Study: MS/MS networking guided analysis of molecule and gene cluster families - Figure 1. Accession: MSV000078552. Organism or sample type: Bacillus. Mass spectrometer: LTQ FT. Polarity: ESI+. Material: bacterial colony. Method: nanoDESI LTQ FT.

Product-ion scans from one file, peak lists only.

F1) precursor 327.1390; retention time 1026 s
156.064  7
179.222  6
215.101  11
229.222  10
236.174  8
238.182  6
246.775  6
251.220  7
264.031  6
265.184  6
266.283  11
267.231  7
269.092  11
280.047  11
281.200  17
282.136  15
283.323  9
290.038  6
296.070  11
303.942  12
304.962  7
308.212  100
309.110  29
310.197  19
317.168  33
317.928  31
318.947  8
320.077  8

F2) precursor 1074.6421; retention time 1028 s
479.396  16
610.544  10
687.699  3
708.623  4
723.528  63
724.630  12
732.668  8
733.586  3
758.510  17
759.614  4
830.505  100
831.544  23
848.599  4
931.763  3
943.636  3
960.918  6
961.693  30
962.628  10
976.649  6
1001.975  3
1002.674  17
1003.662  6
1038.676  5
1046.597  13
1047.708  4
1055.914  14
1056.658  47
1057.671  6

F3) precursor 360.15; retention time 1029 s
147.101  6
163.160  5
213.170  7
228.249  7
229.132  7
239.117  24
240.147  13
245.177  9
246.179  7
269.072  8
270.212  17
271.180  7
272.220  8
279.249  9
285.226  7
299.106  100
300.123  46
301.264  9
313.184  10
314.218  8
324.331  11
325.030  51
330.299  7
333.177  6
341.240  40
342.186  44
343.220  23
351.357  37

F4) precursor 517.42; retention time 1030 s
255.232  3
264.094  11
265.000  6
336.323  9
337.184  4
345.335  43
346.164  9
354.342  9
393.847  4
394.661  4
407.137  7
426.384  100
427.320  24
435.185  25
435.995  20
436.896  3
443.308  15
457.057  3
459.372  4
460.121  4
486.329  7
487.130  4
498.295  5
499.348  9
500.516  4
507.090  23
507.798  14
508.622  7

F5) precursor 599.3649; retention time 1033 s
266.152  13
283.276  9
301.293  100
346.167  12
346.816  9
417.676  9
426.495  19
427.143  53
428.122  8
436.272  18
469.140  8
483.348  8
485.259  16
507.744  10
508.392  22
517.291  25
518.575  10
526.414  8
538.499  14
539.446  17
554.300  13
562.479  8
568.154  16
569.153  12
580.468  35
581.340  38
582.420  15
589.403  32

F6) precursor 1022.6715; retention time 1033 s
356.242  4
423.289  4
441.393  10
536.376  7
554.481  10
564.289  7
576.446  5
582.312  14
663.336  5
667.495  9
671.364  16
681.609  8
685.528  100
778.341  7
794.506  13
800.460  11
801.545  5
863.385  12
873.676  5
891.456  19
893.647  17
894.608  7
907.486  5
909.564  21
976.441  8
994.569  5
1004.576  68
1005.781  9

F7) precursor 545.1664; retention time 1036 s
362.166  19
365.185  43
382.266  18
414.435  18
422.899  19
423.971  24
430.305  29
431.914  18
446.136  19
454.295  35
455.316  17
465.493  18
479.941  18
484.136  23
485.188  27
486.567  22
488.560  83
498.205  19
500.291  26
501.175  21
514.260  21
525.788  25
526.390  78
527.329  100
528.285  42
535.023  88
535.903  79
536.514  47

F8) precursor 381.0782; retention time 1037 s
202.111  56
203.032  77
264.270  11
268.224  19
293.167  24
294.213  9
296.323  7
310.259  12
320.249  13
322.234  15
323.053  20
324.110  9
336.153  13
337.153  9
338.282  19
339.320  34
340.314  13
351.697  12
352.943  16
360.778  7
361.701  7
364.275  36
365.234  38
366.182  100
367.266  20
372.917  71
373.956  38
374.800  22

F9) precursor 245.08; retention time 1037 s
143.046  3
148.178  7
155.077  11
157.175  7
160.913  4
169.112  5
171.169  6
175.003  5
176.120  7
179.219  6
180.995  6
187.176  7
188.986  5
198.124  5
199.157  20
200.188  78
203.153  5
209.104  15
213.969  7
214.952  18
215.980  6
217.189  11
224.141  30
226.176  100
227.234  84
229.271  47
233.167  5
238.981  5

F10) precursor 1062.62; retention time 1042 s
463.442  11
464.365  13
465.385  10
479.310  11
480.362  9
708.566  27
709.558  45
710.496  36
723.509  27
724.506  46
725.509  10
744.671  11
745.572  22
815.850  31
816.770  82
817.584  100
818.537  25
831.502  17
947.628  22
948.648  57
949.726  10
962.651  13
963.676  10
989.730  36
1033.716  24
1042.885  9
1043.696  82
1044.682  17

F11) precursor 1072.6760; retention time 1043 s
391.388  15
463.345  31
464.446  6
477.447  6
481.350  8
594.385  20
595.546  6
685.552  6
707.543  81
708.665  19
721.568  12
730.698  5
756.636  25
757.713  10
828.526  100
829.565  41
846.602  7
929.764  5
959.647  44
960.694  23
974.633  5
1000.700  22
1001.730  13
1044.642  13
1045.743  9
1053.501  5
1054.655  39
1055.706  8

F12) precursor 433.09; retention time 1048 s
147.101  3
207.145  44
225.194  2
253.078  2
263.055  3
267.051  6
313.167  5
326.339  2
327.061  9
343.035  6
344.190  7
345.298  2
353.155  11
365.163  100
372.278  2
373.135  7
375.385  3
387.033  74
387.979  3
396.908  3
414.332  9
415.226  17
416.156  5
423.147  7
424.133  9
425.056  4

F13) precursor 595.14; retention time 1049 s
351.154  4
387.041  4
415.168  2
429.227  8
434.286  3
489.004  6
506.200  2
515.203  5
527.196  100
534.148  2
549.042  40
558.897  2
576.189  11
577.078  6
577.710  3
585.652  4
586.985  2

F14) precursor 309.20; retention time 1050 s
194.247  3
218.240  4
219.225  5
221.279  12
225.256  20
241.166  4
247.245  4
249.051  33
250.225  5
251.207  6
252.163  3
255.133  4
262.140  4
263.065  10
264.121  26
264.937  14
266.136  4
267.175  4
272.253  11
273.231  29
275.307  4
278.275  4
279.221  9
286.238  5
290.079  17
291.183  100
292.248  8
301.216  7

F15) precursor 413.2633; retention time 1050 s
171.154  7
189.119  7
212.221  7
233.198  6
273.123  4
292.167  8
293.191  8
299.210  4
301.128  100
302.160  12
323.031  8
345.134  6
352.082  19
353.120  25
354.264  7
366.171  5
367.051  8
368.010  8
369.121  5
369.730  5
377.146  6
394.227  20
395.209  45
396.187  16
401.138  9
403.154  10
404.007  23
404.766  18

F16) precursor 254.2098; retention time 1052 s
137.175  5
140.128  6
172.154  7
180.201  7
182.136  9
185.191  5
191.215  9
192.065  5
193.006  8
194.218  56
196.209  7
207.054  80
208.064  27
209.204  17
210.197  16
211.135  26
212.154  14
213.162  21
218.162  7
219.245  7
222.128  15
225.097  16
233.195  8
234.150  8
235.144  63
236.148  100
237.186  62
241.910  7

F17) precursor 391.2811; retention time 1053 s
149.065  100
167.101  21
261.070  11
271.163  11
272.141  9
275.312  8
276.299  8
279.308  26
301.091  9
323.021  12
329.231  8
330.303  13
331.186  23
332.288  6
345.004  16
346.078  14
347.221  11
348.261  6
355.223  8
360.127  9
361.322  9
369.127  7
372.205  30
373.170  73
374.093  53
379.706  8
383.415  14
384.671  6

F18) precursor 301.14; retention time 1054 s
210.004  26
211.075  25
212.155  26
226.162  10
228.181  17
232.076  17
233.001  22
240.180  13
241.105  16
244.063  13
245.138  26
254.161  17
255.098  32
256.119  17
257.076  12
270.244  11
271.204  18
272.173  44
273.150  10
279.969  16
282.112  47
283.036  96
284.265  26
289.002  9
291.173  74
291.908  100
292.952  36
294.349  16

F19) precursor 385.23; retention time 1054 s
203.081  41
204.148  41
273.180  34
287.263  100
288.238  16
294.113  14
295.021  17
309.168  12
310.180  11
313.179  12
316.381  22
317.284  11
323.937  17
325.253  23
326.353  13
338.094  15
339.059  21
340.114  27
341.125  16
348.291  10
350.158  11
354.015  26
366.195  96
367.160  84
368.267  30
375.166  44
376.010  30
377.158  18

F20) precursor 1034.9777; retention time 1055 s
464.317  20
465.446  11
595.475  16
596.511  17
597.491  12
694.465  15
695.586  25
696.487  21
708.560  20
709.506  31
710.546  46
716.510  17
787.440  19
788.578  56
789.548  81
790.671  14
801.817  13
802.575  26
803.506  50
920.707  36
933.647  11
934.558  36
935.671  22
961.773  34
1005.721  31
1015.656  100
1016.770  27
1017.680  12

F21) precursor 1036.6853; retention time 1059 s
441.282  10
442.354  7
484.243  4
536.265  4
554.416  5
555.345  5
596.393  7
597.372  8
667.491  7
668.477  8
678.451  6
685.466  55
686.457  100
687.474  14
695.355  5
696.440  11
793.369  8
809.479  11
878.517  11
906.398  22
907.566  5
923.836  6
924.593  17
925.557  5
1001.542  6
1009.494  5
1019.645  66
1020.591  15

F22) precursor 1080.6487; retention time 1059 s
498.446  2
698.648  6
711.454  10
720.525  2
729.498  18
730.634  2
738.526  28
739.592  4
836.540  2
949.714  2
982.727  6
1044.659  16
1045.767  3
1062.637  100
1063.693  19

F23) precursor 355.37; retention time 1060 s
192.176  5
211.257  3
219.221  3
227.219  3
255.286  4
264.320  28
265.219  5
267.072  100
268.107  7
269.138  5
272.299  3
273.211  12
274.226  7
282.225  5
283.194  4
285.138  20
287.114  7
295.135  12
308.255  3
309.115  11
310.338  6
311.202  5
324.241  5
327.711  4
336.221  30
337.119  53
338.106  13
339.154  5

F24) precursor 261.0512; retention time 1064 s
129.106  58
135.102  8
147.099  20
148.170  26
171.173  8
172.144  14
173.124  42
175.056  6
176.228  5
189.093  5
190.120  5
191.174  6
193.159  17
197.232  10
198.134  6
201.071  17
203.152  5
215.126  16
216.013  8
217.118  13
219.086  7
224.207  8
225.173  11
226.190  8
242.226  69
243.164  100
244.186  47
252.245  13

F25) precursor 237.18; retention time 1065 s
110.082  12
119.147  9
133.124  8
145.141  12
159.191  16
161.211  23
162.152  33
163.135  14
175.104  7
177.209  15
179.104  10
182.077  6
190.147  6
191.206  60
192.244  30
193.148  12
194.104  6
195.098  11
200.155  15
201.180  71
206.192  12
207.085  12
209.095  13
218.237  43
219.207  100
220.210  27
227.238  28
229.288  8

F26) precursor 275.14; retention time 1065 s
154.194  12
162.140  6
175.147  29
176.162  8
186.144  7
193.015  23
202.224  10
203.123  8
206.121  7
207.159  5
214.100  17
215.088  23
217.119  9
228.141  37
229.077  13
230.070  12
231.096  10
232.094  6
238.079  17
239.214  6
244.201  20
245.168  7
246.127  10
247.158  7
256.088  89
257.089  78
258.134  22
265.301  100

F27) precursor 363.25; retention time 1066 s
200.233  3
226.082  3
246.908  2
251.201  3
263.202  4
272.162  100
273.292  7
281.172  47
318.163  2
332.166  4
344.210  9
345.210  5
346.191  3
353.279  18

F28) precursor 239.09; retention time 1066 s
111.091  36
123.058  44
139.083  12
151.158  19
153.175  14
163.166  51
164.054  12
167.190  13
171.119  9
177.159  15
178.196  11
179.197  34
180.142  11
182.178  24
192.244  33
193.175  43
194.199  38
195.194  61
196.129  15
197.145  13
200.073  45
202.199  26
203.194  25
208.091  9
209.038  18
211.154  16
221.138  100
222.098  37

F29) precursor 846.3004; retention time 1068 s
325.035  72
486.274  11
487.008  12
504.250  11
513.294  11
527.257  17
619.643  11
666.151  10
681.424  13
684.320  14
685.248  15
690.417  12
698.754  13
713.201  10
714.273  10
718.461  12
725.223  17
731.359  12
762.351  10
786.337  10
802.415  11
803.372  17
810.076  13
811.374  15
814.984  18
827.237  53
828.352  100
829.407  68

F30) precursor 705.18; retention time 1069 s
362.291  14
525.272  24
527.233  60
533.187  21
542.198  14
543.323  28
556.288  15
557.516  27
572.341  13
573.414  15
575.408  16
584.282  36
588.562  18
589.425  16
614.039  15
644.053  19
645.208  41
646.320  15
659.450  22
660.334  28
661.406  18
668.303  20
669.360  16
685.475  67
686.402  100
687.328  92
688.441  25
694.870  25

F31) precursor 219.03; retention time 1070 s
148.033  50
151.197  3
155.164  4
159.192  3
161.155  5
165.150  3
172.033  2
173.204  15
182.061  4
183.100  4
184.206  11
191.018  3
200.118  100
201.159  81
202.204  4
203.221  3
204.077  2

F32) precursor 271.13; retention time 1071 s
138.112  2
165.074  7
182.100  100
191.082  3
200.205  63
207.135  5
211.186  6
225.105  23
227.160  2
252.121  3
253.209  13
254.267  5
263.253  5

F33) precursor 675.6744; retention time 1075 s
303.341  4
304.370  4
321.398  6
338.393  99
339.407  100
344.261  3
425.351  7
434.047  6
505.824  4
506.488  6
515.479  5
545.426  3
546.340  3
547.330  4
556.361  3
557.330  2
587.392  10
596.265  11
597.012  6
616.531  3
633.255  3
647.214  3
658.312  15
659.310  14
660.252  6
667.286  4
668.290  2
669.307  3

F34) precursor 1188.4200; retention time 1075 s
595.729  70
621.232  47
685.313  45
731.404  48
740.486  55
780.484  56
851.539  47
936.692  49
952.391  52
972.353  42
995.203  43
1006.344  52
1007.747  70
1008.627  51
1025.601  53
1027.705  48
1061.488  100
1062.571  41
1075.155  63
1127.687  60
1137.328  49
1143.963  50
1152.134  54
1169.113  81
1170.258  99
1171.664  45
1177.897  69
1186.640  57

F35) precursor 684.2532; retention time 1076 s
341.122  12
342.255  10
343.174  21
344.282  18
353.335  19
424.348  13
429.082  16
430.107  19
434.260  100
441.242  9
514.024  10
515.243  68
524.334  9
527.153  22
528.181  9
529.205  9
539.378  11
564.131  26
566.226  13
596.273  13
625.257  11
639.114  12
641.274  12
649.289  15
667.228  47
668.209  43
669.134  20
676.202  10

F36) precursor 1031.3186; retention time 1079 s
391.379  16
463.397  41
481.494  8
594.447  30
688.488  5
693.506  36
707.512  83
708.630  12
714.514  18
728.560  8
786.475  100
787.448  14
800.557  32
801.583  8
804.618  8
868.305  6
887.654  6
917.596  39
918.614  7
931.590  22
932.646  10
958.647  25
959.806  8
970.291  14
971.377  7
1002.651  21
1012.606  24
1013.637  6

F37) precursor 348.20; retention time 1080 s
179.188  9
185.195  87
203.166  9
213.214  11
231.161  21
232.039  11
249.085  14
257.248  11
258.263  9
259.018  9
266.162  13
273.729  10
278.931  8
287.259  18
288.244  12
289.268  22
303.222  24
304.280  10
305.310  14
311.281  10
317.270  11
319.191  10
329.191  100
330.242  82
331.385  24
338.718  10
340.800  8
348.200  8

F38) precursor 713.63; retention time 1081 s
208.134  14
355.333  14
370.134  28
371.174  13
429.200  35
468.302  29
526.726  17
527.355  100
528.311  16
533.266  18
534.198  27
535.188  39
541.265  13
542.019  18
543.148  30
567.236  12
592.109  59
593.196  22
594.283  15
623.188  14
652.184  18
653.276  15
666.050  13
667.065  19
694.277  58
695.308  37
696.288  48
703.251  17

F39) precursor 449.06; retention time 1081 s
163.118  7
222.984  59
269.071  5
293.280  5
302.196  5
329.194  5
330.307  6
332.368  5
359.306  5
364.377  5
365.233  20
378.292  5
381.130  62
388.260  9
389.307  6
402.996  100
403.913  5
406.341  5
412.323  6
413.256  7
414.351  7
418.967  5
430.222  43
431.259  62
432.246  24
439.139  23
439.986  8
441.029  6

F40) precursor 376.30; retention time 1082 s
214.176  12
226.119  8
228.123  9
229.108  8
230.112  11
245.133  8
255.156  16
256.200  8
258.306  11
260.310  26
261.162  11
285.215  21
286.110  7
293.915  8
313.108  8
315.138  91
316.079  18
319.106  12
329.163  11
330.191  9
331.193  17
332.279  8
357.203  100
358.180  55
359.272  30
366.217  8
366.952  24
367.879  7

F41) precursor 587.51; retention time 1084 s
244.236  16
406.249  9
407.212  11
424.230  100
425.286  16
439.174  9
455.150  12
457.332  14
466.204  14
469.375  9
471.299  15
472.311  11
497.281  9
506.482  9
525.299  10
526.504  12
527.282  53
528.235  37
529.325  14
542.333  17
543.281  11
550.205  22
551.304  9
568.264  81
569.266  69
570.279  17
577.705  27
578.585  9

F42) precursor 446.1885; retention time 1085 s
328.218  5
329.301  2
330.320  14
331.268  4
355.094  2
356.009  4
362.245  2
411.183  5
427.245  3
428.240  12
429.218  100
430.281  26
437.110  3

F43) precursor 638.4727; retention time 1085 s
409.384  7
429.315  7
446.300  7
472.289  7
490.354  6
491.366  7
506.326  8
508.184  14
509.212  11
522.253  9
524.346  11
525.373  16
527.223  22
576.354  7
577.294  12
578.207  6
579.174  12
581.323  100
582.307  6
593.323  18
594.273  6
602.388  9
607.483  10
619.299  67
620.236  36
621.173  14
628.626  16
629.746  7

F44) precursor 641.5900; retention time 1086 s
461.146  13
467.283  19
478.462  12
479.182  11
509.381  13
511.295  16
512.262  12
521.211  12
525.278  24
526.233  17
527.306  38
528.334  33
550.089  17
551.373  13
578.331  18
579.233  12
580.300  17
581.309  15
583.491  18
595.490  18
596.347  28
597.261  25
604.310  13
611.350  12
622.295  100
623.221  81
624.195  38
631.580  27

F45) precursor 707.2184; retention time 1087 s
347.298  2
365.205  100
366.222  86
367.163  16
423.140  2
527.212  3
528.172  12
529.162  3
536.806  3
537.911  10
562.311  2
588.461  2
589.198  3
594.526  3
595.418  2
648.226  3
689.450  3
690.299  8
691.225  9
692.321  5
699.594  3

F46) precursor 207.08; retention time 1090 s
123.020  9
131.064  24
132.112  3
133.161  7
136.114  2
147.092  9
149.141  23
162.114  24
163.160  17
164.089  4
166.131  5
177.225  5
189.184  100
190.062  18
191.124  2
195.959  9

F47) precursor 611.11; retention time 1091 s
221.244  5
267.069  14
268.163  9
281.300  6
283.318  7
355.114  100
356.131  27
430.160  7
431.172  7
445.232  7
460.136  21
476.291  6
479.229  5
490.226  7
520.275  6
527.268  22
543.093  23
550.234  10
563.936  7
565.080  26
566.385  8
567.379  7
592.144  29
592.862  16
593.476  22
594.376  5
598.580  5
601.004  10

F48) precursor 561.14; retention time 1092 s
218.135  10
380.230  10
398.353  13
405.492  10
412.330  11
413.417  14
429.123  11
431.140  11
440.085  18
441.013  12
445.325  14
446.401  9
470.184  10
471.179  10
474.249  10
487.006  10
494.475  12
500.024  17
500.951  21
501.998  15
514.192  10
515.088  11
516.272  22
524.249  13
542.232  100
543.178  61
544.277  23
551.261  55

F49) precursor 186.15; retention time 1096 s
111.144  3
125.046  6
127.146  4
129.072  3
137.135  2
138.011  2
139.109  21
140.111  3
141.117  8
142.109  4
143.044  4
144.012  6
145.189  7
155.088  11
156.058  7
157.116  5
158.142  5
159.111  3
164.894  10
167.076  45
168.057  25
169.165  100

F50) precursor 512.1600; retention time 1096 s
331.226  32
349.199  17
365.260  18
381.302  11
382.415  14
391.222  22
392.179  43
396.262  12
397.349  12
420.940  12
422.111  14
442.952  13
444.067  11
451.123  32
452.073  47
453.148  12
465.188  17
466.245  16
468.258  16
475.217  13
476.099  13
493.280  100
494.266  77
495.252  26
501.688  17
502.580  44
503.533  19
510.592  82

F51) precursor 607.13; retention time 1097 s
264.242  14
423.177  18
426.220  17
434.007  20
434.705  36
435.448  69
443.871  13
486.120  11
487.213  18
516.064  21
517.018  27
546.155  22
547.099  32
549.165  11
560.184  20
560.973  18
562.215  17
563.360  15
569.928  20
571.098  14
576.143  13
587.640  14
588.369  100
589.299  66
590.162  26
596.811  12
597.587  20
598.515  11
